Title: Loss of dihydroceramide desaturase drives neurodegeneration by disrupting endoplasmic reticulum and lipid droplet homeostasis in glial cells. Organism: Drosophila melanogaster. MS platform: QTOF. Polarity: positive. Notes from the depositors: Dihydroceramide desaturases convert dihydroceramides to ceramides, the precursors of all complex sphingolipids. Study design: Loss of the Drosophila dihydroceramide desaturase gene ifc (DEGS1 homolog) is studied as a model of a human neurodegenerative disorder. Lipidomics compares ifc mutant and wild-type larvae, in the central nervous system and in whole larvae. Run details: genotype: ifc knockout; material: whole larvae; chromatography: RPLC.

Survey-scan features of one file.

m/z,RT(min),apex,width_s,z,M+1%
315.123,1.73,1.4e3,7,-,-
283.131,1.73,4.0e3,6,-,-
916.159,1.73,2.1e3,4,3,105
245.161,1.73,1.9e3,14,-,-
212.165,1.73,1.8e3,4,-,-
313.161,1.73,1.5e3,6,-,-
112.086,1.74,8.2e3,27,-,-
257.058,1.74,2.6e3,4,-,-
903.507,1.74,2.5e3,5,3,127
358.181,1.74,2.4e3,4,-,-
910.834,1.74,2.0e3,4,3,120
252.243,1.74,1.9e3,3,-,-
149.060,1.74,1.4e3,3,-,-
233.080,1.75,3.7e3,5,-,-
200.165,1.75,1.5e3,6,-,-
279.179,1.75,1.5e3,8,-,-
273.110,1.76,5.2e3,4,1,23
329.193,1.76,4.1e3,4,1,24
242.124,1.76,3.1e3,16,-,-
274.274,1.76,3.0e3,22,-,-
814.938,1.76,2.9e3,4,2,98
833.916,1.76,2.0e3,4,2,107
329.153,1.76,1.6e3,8,-,-
139.122,1.76,1.5e3,29,-,-
324.238,1.77,6.4e3,4,1,20
209.154,1.77,3.2e3,7,-,-
301.161,1.77,2.1e3,7,-,-
227.165,1.78,4.5e3,7,-,-
825.930,1.78,2.7e3,4,2,102
345.168,1.78,2.1e3,3,-,-
370.281,1.78,1.8e3,4,-,-
1165.748,1.78,1.5e3,7,1,71
347.183,1.78,7.4e3,5,1,26
314.233,1.78,7.3e3,5,1,25
225.149,1.78,2.5e3,5,-,-
216.196,1.78,2.1e3,3,-,-
267.157,1.79,5.0e3,6,1,19
583.378,1.79,4.1e3,7,2,73
126.092,1.80,3.6e3,20,-,-
358.259,1.80,3.4e3,4,-,-
